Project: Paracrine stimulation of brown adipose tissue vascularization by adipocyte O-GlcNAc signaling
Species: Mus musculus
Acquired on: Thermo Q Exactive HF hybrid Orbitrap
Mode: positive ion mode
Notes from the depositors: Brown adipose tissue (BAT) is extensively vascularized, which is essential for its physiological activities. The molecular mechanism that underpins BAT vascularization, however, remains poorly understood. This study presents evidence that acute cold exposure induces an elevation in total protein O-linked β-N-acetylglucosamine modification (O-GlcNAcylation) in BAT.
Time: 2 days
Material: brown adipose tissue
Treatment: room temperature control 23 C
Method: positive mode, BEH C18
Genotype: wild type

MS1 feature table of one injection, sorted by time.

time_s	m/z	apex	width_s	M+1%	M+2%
542	182.1542	1.8e6	3	11	-
542	212.1647	1.6e6	3	22	-
542	250.1415	1.4e6	3	12	-
542	226.1804	1.3e6	3	10	-
542	269.6157	7.7e5	2	27	-
542	476.2776	5.4e5	3	20	-
542	299.2580	5.4e5	6	-	-
542	156.1385	5.1e5	3	-	-
542	428.3736	4.3e5	2	-	-
542	204.1361	4.1e5	3	-	-
542	205.1440	4.1e5	3	-	-
542	210.1491	3.7e5	3	-	-
542	336.2298	3.4e5	3	-	-
542	175.9877	3.4e5	113	-	-
542	522.2599	3.0e5	2	-	-
542	267.1930	1.0e6	3	-	-
542	197.1516	3.4e5	3	-	-
543	227.2007	6.0e5	3	-	-
543	255.1931	4.4e5	3	-	-
544	119.0191	9.8e5	107	-	-
545	253.6314	2.5e6	3	22	-
545	348.2872	5.5e5	8	18	-
545	324.2896	3.6e5	8	-	-
545	329.2474	3.4e5	3	-	-
545	261.1191	3.4e5	2	-	-
545	494.3247	4.7e6	3	26	-
545	490.2910	2.8e6	2	21	-
545	172.1334	1.8e6	4	11	-
545	308.2947	1.1e6	8	18	-
545	266.6392	1.0e6	3	28	-
545	194.1155	9.0e5	3	10	-
545	104.1071	8.5e5	5	-	-
545	298.6251	8.0e5	3	30	-
545	516.3070	7.6e5	3	27	-
545	315.2319	5.7e5	2	-	-
545	214.2168	5.6e5	3	-	-
545	261.6175	5.4e5	3	-	-
545	262.6367	5.4e5	2	-	-
545	299.6254	5.0e5	2	-	-
545	282.1307	4.2e5	2	-	-
545	355.2243	3.0e5	2	-	-
545	274.6253	3.0e5	3	-	-
546	101.0962	4.5e6	10	-	-
546	305.2475	3.3e6	2	21	-
546	290.6392	2.4e6	3	30	-
546	564.3064	1.9e6	3	30	-
546	228.2324	1.1e6	3	-	-
546	345.2399	9.4e5	3	-	-
546	353.2661	5.9e5	3	-	-
546	282.6504	5.1e5	3	29	-
546	298.1267	4.4e5	2	-	-
546	278.6392	2.2e6	4	27	-
546	426.2617	1.0e6	3	-	-
546	287.6254	4.2e5	4	-	-
546	270.6505	4.2e5	4	34	-
547	269.6158	3.0e6	3	26	-
547	452.2775	2.6e6	2	21	-
547	540.3072	2.0e6	3	30	-
547	522.2599	1.4e6	3	29	-
547	277.6018	1.1e6	2	27	-
547	276.2322	9.3e5	10	-	-
547	277.1034	7.1e5	2	-	-
547	261.6270	6.0e5	3	-	-
547	286.1268	4.8e5	4	-	-
547	245.6159	4.6e5	2	-	-
547	278.6020	3.9e5	3	-	-
548	150.1127	4.0e6	17	-	-
548	274.2142	4.0e6	3	-	-
548	476.2776	3.0e6	4	22	-
548	235.2058	1.0e6	6	-	-
548	299.2580	1.0e6	3	16	-
548	286.6252	6.9e5	4	29	-
548	313.2737	6.7e5	5	16	-
548	257.6158	6.7e5	4	28	-
548	145.0348	3.3e5	80	-	-
548	101.0085	1.9e6	122	14	-
548	524.2782	4.6e5	2	-	-
548	316.2846	4.4e5	3	-	-
548	498.2600	3.1e5	3	-	-
549	141.9588	4.6e6	7	-	-
549	131.9615	1.7e6	127	-	-
549	172.0946	1.1e6	40	-	-
549	163.9878	4.7e5	43	-	-
549	106.0864	1.2e6	79	-	-
550	688.3455	6.4e5	3	34	-
550	239.2008	5.6e5	3	-	-
550	99.9353	4.1e5	236	-	-
550	205.1953	3.3e5	3	-	-
550	173.0787	4.0e5	79	-	-
550	253.2164	3.4e5	6	-	-
551	283.2631	1.0e6	4	-	-
551	271.1581	8.8e5	2	-	-
551	255.2319	7.5e5	3	16	-
551	257.1425	6.5e5	2	-	-
551	239.1320	5.6e5	2	-	-
551	323.2554	5.5e5	3	-	-
551	262.2142	5.4e5	3	-	-
551	285.2061	4.5e5	2	-	-
551	140.0684	4.1e5	28	-	-
551	296.1307	4.1e5	2	-	-
551	287.2067	3.3e5	2	-	-
551	169.1201	3.3e5	62	-	-
551	285.1374	3.2e5	2	-	-
551	287.1304	3.0e5	2	-	-
552	274.6253	2.2e6	3	30	-
552	274.1269	1.3e6	3	-	-
552	275.6255	1.2e6	3	19	-
552	258.6505	1.1e6	2	27	-
552	104.1071	1.0e6	3	-	-
552	276.6232	4.8e5	3	-	-
552	640.3460	4.6e5	3	-	-
552	513.2985	3.2e5	2	-	-
552	293.2475	9.3e5	3	18	-
552	333.2400	3.4e5	2	-	-
553	303.6470	3.0e6	2	33	-
553	245.6158	2.2e6	2	22	-
553	590.3224	1.9e6	2	31	-
553	474.2597	1.3e6	3	-	-
553	311.6329	1.2e6	2	26	-
553	253.6019	8.8e5	2	-	-
553	295.6582	7.1e5	2	40	-
553	312.6332	6.2e5	2	-	-
553	311.1346	5.9e5	2	-	-
553	253.1035	5.1e5	3	-	-
553	237.6271	3.4e5	2	-	-
553	291.6469	2.1e6	3	31	-
553	566.3220	1.4e6	3	35	-
553	271.2268	1.0e6	3	22	-
553	293.2087	9.4e5	5	16	-
553	299.6329	7.1e5	2	-	-
553	299.1346	4.6e5	2	-	-
553	391.3419	4.5e5	4	33	-
553	283.6582	4.0e5	3	-	-
553	275.6445	3.2e5	3	-	-
554	274.6347	1.4e6	3	31	-
554	385.2739	6.3e5	2	-	-
554	223.0639	3.7e5	3	-	-
554	287.1346	4.5e6	3	-	-
554	271.6582	4.4e6	3	33	-
554	288.6332	4.2e6	3	31	-
554	548.2757	3.9e6	3	30	18
554	250.2142	2.7e6	3	14	-
554	184.0735	2.3e6	3	-	-
554	539.3140	2.3e6	2	54	-
554	1039.6740	2.2e6	2	58	-
554	289.6310	1.8e6	3	27	-
554	290.6094	1.6e6	3	-	-
554	130.0832	1.4e6	3	-	-
554	547.3006	1.2e6	2	55	-
554	290.1111	1.1e6	3	-	-
554	130.0848	1.0e6	3	-	-
554	98.9843	8.5e5	3	-	-
554	291.6097	8.4e5	2	-	-
554	125.0000	7.7e5	3	-	-
554	548.3004	7.5e5	2	-	-
554	272.6570	5.7e5	3	34	-
554	294.2428	5.4e5	4	-	-
554	281.6434	4.8e5	3	-	-
554	240.0997	4.4e5	3	-	-
554	251.2007	3.9e5	4	-	-
554	131.5715	3.8e5	2	-	-
554	130.3341	3.6e5	3	-	-
554	549.7790	3.4e5	3	-	-
554	237.0794	3.0e5	2	-	-
555	688.3454	3.4e6	3	35	10
555	109.1013	2.2e6	4	11	-
555	155.1068	1.3e6	3	-	-
555	170.1178	1.2e6	4	-	-
555	186.1491	9.8e5	4	-	-
555	363.6499	7.8e5	3	36	-
555	286.6355	5.0e5	3	-	-
555	153.0912	4.7e5	4	-	-
555	137.0963	3.1e5	4	-	-
555	371.6361	3.0e5	3	-	-
556	270.6236	3.6e6	2	26	-
556	352.2458	2.3e6	4	17	-
556	524.2755	2.1e6	3	32	-
556	664.3463	1.9e6	3	39	-
556	278.6096	1.1e6	3	28	-
556	230.1445	9.3e5	56	-	-
556	278.1112	6.9e5	3	-	-
556	262.6348	6.7e5	2	-	-
556	361.2736	6.0e5	2	-	-
556	710.3277	3.1e5	3	-	-
556	258.6236	5.0e6	2	24	-
556	240.2323	4.7e6	3	13	-
556	500.2755	3.1e6	2	25	-
556	266.6097	1.6e6	2	38	-
556	266.1113	1.1e6	2	-	-
556	337.2737	9.8e5	2	-	-
556	250.6349	8.8e5	2	-	-
556	262.2141	6.1e5	4	-	-
556	658.3356	5.9e5	2	-	-
556	267.6098	5.6e5	2	-	-
556	351.6499	5.3e5	2	-	-
557	141.9588	4.4e6	5	4	-
557	135.0806	9.5e5	3	-	-
557	119.0857	6.6e5	4	-	-
557	311.6329	4.9e6	2	31	-
557	311.1346	2.7e6	2	-	-
557	295.6581	2.5e6	2	-	-
557	312.6332	2.3e6	3	-	-
557	640.3458	1.9e6	3	32	-
557	313.6310	8.5e5	2	-	-
557	317.2474	7.6e5	2	-	-
557	104.1071	6.4e5	2	-	-
558	410.2666	8.4e5	2	-	-
558	574.2768	7.0e5	2	-	-
558	200.2012	7.0e5	2	-	-
558	290.1112	3.8e6	2	-	-
558	291.6469	3.4e6	2	29	-
558	502.3166	3.3e6	3	28	-
558	274.6347	3.1e6	3	40	-
558	482.3246	3.0e6	3	22	-
558	566.3221	2.7e6	3	32	-
558	291.6097	1.8e6	3	36	-
558	299.6330	1.5e6	2	23	-
558	553.2537	1.4e6	2	65	-
558	507.2724	1.3e6	2	-	-
558	163.1119	1.3e6	3	-	-
558	283.2631	1.2e6	3	20	-
558	554.2897	9.8e5	2	67	-
558	299.1346	8.0e5	3	-	-
558	300.6331	7.1e5	3	-	-
558	283.6582	5.8e5	3	-	-
558	508.3406	4.9e5	2	-	-
558	289.6121	4.6e5	2	-	-
558	323.2554	4.0e5	2	-	-
559	485.2904	3.6e6	2	31	-
559	545.2672	2.9e6	2	-	-
559	131.5715	1.7e6	2	-	-
559	131.5731	1.1e6	2	-	-
559	537.2784	6.7e5	2	62	-
559	131.8223	4.7e5	2	-	-
559	136.0833	4.6e5	2	-	-
559	131.8239	3.4e5	2	-	-
559	1045.6274	2.1e6	2	65	-
559	551.2776	9.0e5	3	-	-
559	549.7789	8.1e5	3	-	-
559	550.7790	7.0e5	3	-	-
559	534.3015	6.6e5	2	-	-
559	1027.5801	5.8e5	2	-	-
560	130.0832	3.5e6	3	-	-
560	524.2754	2.7e6	3	30	41
560	130.0848	2.7e6	3	-	-
560	547.3007	2.6e6	3	66	-
560	270.6236	2.3e6	4	29	-
560	188.1284	2.3e6	5	-	-
560	1021.6269	1.8e6	3	67	-
560	278.6096	1.4e6	4	26	-
560	546.8031	1.2e6	3	-	-
560	130.3341	1.0e6	3	-	-
560	184.0736	9.8e5	2	-	-
560	302.9418	7.8e5	3	-	-
560	130.3357	7.4e5	3	-	-
560	98.9843	6.9e5	4	-	-
560	570.3569	6.8e5	2	-	-
560	278.1112	6.1e5	4	-	-
560	435.3010	5.2e5	2	-	-
560	125.5716	4.9e5	3	-	-
560	558.2971	4.9e5	5	52	-
560	125.0000	4.2e5	3	-	-
560	281.6435	4.1e5	3	-	-
560	1003.5804	4.0e5	3	-	-
560	125.5731	3.8e5	3	-	-
560	473.3456	3.0e5	4	-	-
560	287.1347	4.7e6	3	-	-
560	288.6333	4.6e6	3	31	-
560	271.6583	4.0e6	4	39	-
560	297.2425	3.0e6	2	17	-
560	289.6311	2.2e6	3	25	-
560	530.2908	1.5e6	3	63	-
560	319.2243	1.3e6	3	21	-
560	288.6522	1.2e6	3	27	-
560	531.3252	1.2e6	3	86	-
560	279.2319	1.0e6	4	23	-
560	538.2776	8.3e5	3	38	-
560	280.6635	7.1e5	2	45	-
560	286.6355	5.6e5	4	-	-
560	272.6570	5.4e5	3	32	-
560	522.3023	3.8e5	2	75	-
560	309.6845	3.3e5	3	-	-
560	526.3490	3.1e5	4	-	-
560	289.6688	3.0e5	2	-	-
560	290.6299	3.0e5	3	-	-
561	997.6264	2.6e6	2	67	-
561	237.2215	1.1e6	5	19	-
561	314.2690	1.1e6	3	-	-
561	219.2110	7.3e5	3	-	-
561	406.2675	6.4e5	2	-	-
561	424.3634	3.6e5	6	-	-
562	518.2907	2.8e6	2	56	-
562	526.2770	1.2e6	2	54	-
562	955.5785	1.1e6	2	-	-
562	528.3095	1.0e6	2	39	-
562	527.2785	9.6e5	2	-	-
562	119.5716	9.2e5	3	-	-
562	261.2213	9.2e5	7	19	-
562	510.3018	7.5e5	2	93	-
562	525.7789	6.7e5	2	-	-
562	119.5730	6.6e5	3	-	-
562	506.3250	6.1e5	3	-	-
562	512.4170	5.3e5	5	-	-
562	337.2737	4.7e5	3	-	-
562	460.2830	4.7e5	3	-	-
562	468.3899	4.6e5	5	-	-
562	255.2451	4.2e5	4	-	-
562	509.7693	4.0e5	2	-	-
562	429.3187	3.3e5	5	-	-
562	517.2537	3.0e5	2	-	-
562	266.6097	4.8e6	3	25	-
562	266.1113	2.6e6	2	-	-
562	250.6349	1.9e6	3	36	-
562	497.2669	1.5e6	2	46	-
562	267.6098	1.5e6	3	-	-
562	268.6076	6.0e5	2	-	-
562	505.2535	5.5e5	2	-	-
562	266.2479	4.2e5	7	-	-
562	516.3094	4.1e5	2	-	-
562	473.1980	3.8e5	3	-	-
562	498.3564	3.7e5	2	-	-
563	321.2425	1.2e6	4	22	-
563	336.3261	7.4e5	3	-	-
563	353.2687	4.9e5	2	-	-
563	370.2951	3.4e5	3	-	-
563	211.2059	3.3e5	2	-	-
563	300.2298	3.7e6	4	18	-
563	546.3565	3.6e6	3	31	-
563	303.2530	3.4e6	3	21	-
563	352.2458	1.9e6	3	-	-
563	285.2424	1.6e6	3	-	-
563	242.2480	1.0e6	2	-	-
563	320.2795	9.3e5	2	-	-
563	292.6548	8.6e5	2	-	-
563	375.2506	7.1e5	3	-	-
563	492.3093	6.3e5	3	-	-
563	507.4894	5.5e5	4	35	-
563	194.1155	4.6e5	3	-	-
563	436.2824	3.9e5	3	-	-
563	352.3209	3.8e5	4	-	-
563	531.4891	3.0e5	3	-	-
564	508.3405	2.3e6	3	26	-
564	255.2320	6.5e5	3	-	-
564	299.3056	4.9e5	4	-	-
564	273.6471	4.7e5	3	-	-
564	530.3228	4.6e5	2	-	-
564	338.2002	4.3e5	5	-	-
564	354.1726	3.2e5	5	-	-
564	504.3093	1.1e6	3	27	-
564	184.0735	9.6e5	3	-	-
564	297.1464	5.9e5	2	-	-
564	268.6635	4.7e5	2	-	-
564	295.6479	4.7e5	2	-	-
564	515.8160	3.2e5	2	-	-
565	277.2163	2.1e6	2	19	-
565	275.6331	1.8e6	3	31	-
565	296.1463	1.3e6	3	31	-
565	299.1981	1.2e6	3	33	-
565	275.1347	1.1e6	3	-	-
565	304.6548	1.1e6	3	57	-
565	592.3382	8.5e5	3	27	-
565	294.2428	7.7e5	3	-	-
565	466.2933	7.3e5	2	-	-
565	275.6713	7.3e5	2	-	-
565	315.1631	7.0e5	3	-	-
565	331.1355	6.1e5	3	-	-
565	312.6407	5.2e5	3	-	-
565	276.6332	4.8e5	3	-	-
565	305.6732	4.6e5	2	-	-
565	253.2137	4.2e5	2	-	-
565	124.0833	3.8e5	2	-	-
565	240.0997	3.7e5	3	-	-
565	637.3055	3.4e5	2	-	-
565	333.1359	3.0e5	3	-	-
566	454.2931	4.3e6	3	23	-
566	101.0085	1.9e6	9	-	-
566	283.6313	1.7e6	3	27	-
566	246.6236	8.7e5	3	-	-
566	127.9795	8.5e5	9	-	-
566	118.9792	8.0e5	8	-	-
566	550.2917	6.5e5	3	-	-
566	291.6174	5.4e5	3	-	-
566	476.2753	4.9e5	2	-	-
566	304.2608	3.3e5	7	-	-
566	132.9584	2.7e6	19	-	-
566	131.9615	2.2e6	8	-	-
566	275.2581	2.0e6	3	15	-
566	297.2398	1.8e6	3	21	-
566	133.0347	1.8e6	8	14	16
566	172.0946	1.5e6	4	-	-
566	173.9850	1.2e6	15	-	-
566	97.9689	1.0e6	9	-	-
566	292.2846	9.8e5	2	-	-
566	119.0191	9.3e5	10	-	-
566	149.0124	8.7e5	8	-	-
566	134.9966	7.3e5	8	-	-
566	164.9847	7.2e5	8	-	-
566	372.2897	5.0e5	2	-	-
566	129.9799	4.9e5	16	-	-
566	163.9877	4.9e5	8	-	-
